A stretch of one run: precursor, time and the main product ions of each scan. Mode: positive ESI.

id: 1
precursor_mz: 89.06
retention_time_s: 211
mz_values: [87.0045, 86.0069]
intensity_values: [100, 1]

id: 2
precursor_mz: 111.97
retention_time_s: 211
mz_values: [89.0025, 88.9528, 98.0077, 111.9686, 88.0049, 107.0008, 94.0735]
intensity_values: [100, 25, 24, 17, 9, 4, 2]

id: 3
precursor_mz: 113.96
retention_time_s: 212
mz_values: [90.9482, 113.9639, 91.0018, 108.9585, 96.0810, 91.0579, 97.0652, 100.9437]
intensity_values: [100, 69, 6, 6, 5, 2, 2, 1]

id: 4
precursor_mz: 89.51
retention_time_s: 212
mz_values: [87.0045, 87.5061]
intensity_values: [100, 3]

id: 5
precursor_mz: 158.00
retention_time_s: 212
mz_values: [125.0026, 106.9922, 97.0080, 102.0914, 158.0036, 84.9603, 111.9685, 149.8965, 109.8800]
intensity_values: [100, 92, 28, 20, 3, 3, 3, 2, 1]

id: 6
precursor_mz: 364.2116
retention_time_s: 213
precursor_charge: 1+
mz_values: [120.0445, 246.1486, 136.0756, 147.1163, 193.1223, 165.1271, 189.1273, 175.1112, 94.0654, 95.0859, 149.0235, 217.1222, 107.0857, 200.1428, 93.0703, 161.1318, 92.9006, 97.0658]
intensity_values: [100, 26, 20, 9, 5, 5, 3, 3, 2, 2, 2, 2, 2, 2, 1, 1, 1, 1]

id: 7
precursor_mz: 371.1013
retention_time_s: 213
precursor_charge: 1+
mz_values: [285.0091, 91.0578, 268.9783, 355.0739, 299.0612, 129.0548, 303.0197, 111.0440, 259.9377, 95.0409, 107.0018, 81.9518]
intensity_values: [100, 64, 11, 10, 7, 4, 4, 3, 3, 3, 3, 3]

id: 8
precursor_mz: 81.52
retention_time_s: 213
mz_values: [81.0175, 81.0704, 81.0453, 81.9702]
intensity_values: [100, 69, 3, 3]

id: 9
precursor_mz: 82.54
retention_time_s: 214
mz_values: [80.0349]
intensity_values: [100]

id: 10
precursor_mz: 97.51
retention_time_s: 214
mz_values: [86.0070, 88.9529, 90.9482]
intensity_values: [100, 13, 6]

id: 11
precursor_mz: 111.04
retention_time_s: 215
mz_values: [88.0047, 97.0099, 87.0044, 93.0704, 91.0545, 83.0495, 83.0861, 106.0046]
intensity_values: [100, 29, 13, 3, 2, 2, 1, 1]

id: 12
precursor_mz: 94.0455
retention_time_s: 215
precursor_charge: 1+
mz_values: [82.0143, 80.0349, 94.0417, 92.0000]
intensity_values: [100, 24, 6, 4]

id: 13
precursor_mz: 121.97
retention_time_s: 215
mz_values: [116.9664, 80.9456, 98.9559, 88.0236, 121.9664]
intensity_values: [100, 95, 26, 14, 8]

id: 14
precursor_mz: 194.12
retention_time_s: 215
mz_values: [194.1174, 170.9730, 135.0440, 141.9703, 82.9339, 152.9619, 156.9573, 142.9783, 107.0491, 147.9571, 118.9548, 159.9550, 169.0453, 135.1485, 119.9622, 83.9480]
intensity_values: [100, 36, 30, 25, 5, 4, 2, 2, 2, 1, 1, 1, 1, 1, 1, 1]

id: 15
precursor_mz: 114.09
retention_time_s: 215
mz_values: [90.9482, 114.0916, 108.9586, 91.0014, 96.0811, 91.0580, 81.9963]
intensity_values: [100, 93, 7, 4, 4, 2, 1]

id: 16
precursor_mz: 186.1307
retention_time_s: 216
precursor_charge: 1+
mz_values: [163.1148, 145.1042, 93.0371, 127.0938, 95.0163, 107.0525, 181.1254, 121.0681, 135.0836, 89.0422, 83.0861, 162.9071, 117.0734, 81.0009, 186.1299]
intensity_values: [100, 29, 24, 12, 10, 9, 4, 4, 2, 2, 2, 2, 2, 1, 1]

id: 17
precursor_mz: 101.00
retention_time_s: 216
mz_values: [83.0497, 89.0025, 98.0077, 90.0012, 83.0860, 84.0894, 99.0066]
intensity_values: [100, 49, 13, 5, 5, 4, 4]

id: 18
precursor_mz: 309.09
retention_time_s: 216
mz_values: [263.0815, 281.0917, 309.0862, 287.1166]
intensity_values: [100, 65, 63, 2]

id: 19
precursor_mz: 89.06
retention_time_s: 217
mz_values: [87.0045, 86.0070]
intensity_values: [100, 1]

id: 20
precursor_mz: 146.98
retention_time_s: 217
mz_values: [123.9644, 105.9541, 124.0151, 84.9601, 119.0856, 146.9801, 91.0546]
intensity_values: [100, 13, 11, 6, 3, 3, 2]

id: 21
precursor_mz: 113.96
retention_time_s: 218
mz_values: [90.9481, 113.9639, 108.9586, 91.0013, 96.0812, 81.9964, 97.0651, 91.0582]
intensity_values: [100, 61, 6, 5, 4, 3, 1, 1]

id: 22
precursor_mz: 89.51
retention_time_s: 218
mz_values: [87.0046, 87.5061]
intensity_values: [100, 2]

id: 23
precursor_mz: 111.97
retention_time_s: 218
mz_values: [89.0025, 98.0076, 88.9528, 111.9686, 88.0048, 107.0013, 97.0102]
intensity_values: [100, 47, 30, 17, 11, 4, 2]

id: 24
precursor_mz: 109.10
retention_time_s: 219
mz_values: [86.0071, 109.1015, 81.0704, 91.0546]
intensity_values: [100, 96, 34, 3]

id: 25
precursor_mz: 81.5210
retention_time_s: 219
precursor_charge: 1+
mz_values: [81.0175, 81.0704]
intensity_values: [100, 83]

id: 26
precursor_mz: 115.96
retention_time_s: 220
mz_values: [93.0370, 115.9639, 92.9486, 88.0762, 92.9995, 98.0687, 86.1184, 84.0466, 83.9939, 101.0014]
intensity_values: [100, 52, 42, 26, 14, 7, 7, 6, 6, 5]

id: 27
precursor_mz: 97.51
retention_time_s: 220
mz_values: [86.0071, 88.9526, 90.9480]
intensity_values: [100, 5, 5]

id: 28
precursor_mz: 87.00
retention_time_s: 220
mz_values: [84.8800]
intensity_values: [100]

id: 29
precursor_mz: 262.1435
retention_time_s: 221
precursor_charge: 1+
mz_values: [120.0446, 216.1386, 151.0754, 141.0910, 123.0805, 226.1225, 95.0861, 262.1434, 94.0654, 84.9604, 107.0857, 106.0654, 92.0498, 120.0810, 149.0230]
intensity_values: [100, 21, 17, 11, 7, 5, 4, 4, 2, 2, 2, 1, 1, 1, 1]

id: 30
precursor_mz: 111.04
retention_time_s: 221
mz_values: [88.0047, 97.0099, 87.0045, 91.0547, 93.0704, 83.0496, 83.9299]
intensity_values: [100, 33, 14, 5, 3, 2, 1]

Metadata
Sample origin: Streptomyces albus
Mass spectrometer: Q Exactive
Preparation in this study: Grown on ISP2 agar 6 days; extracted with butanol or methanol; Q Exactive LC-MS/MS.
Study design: Streptomyces albus J1074 was grown on ISP2 agar for 6 days and extracted with butanol and methanol. An uninoculated ISP2 agar extract serves as the medium blank for metabolite profiling.
Time: 6 days
Strain: J1074
Medium: ISP2 agar
Project: Streptomyces albus J1074
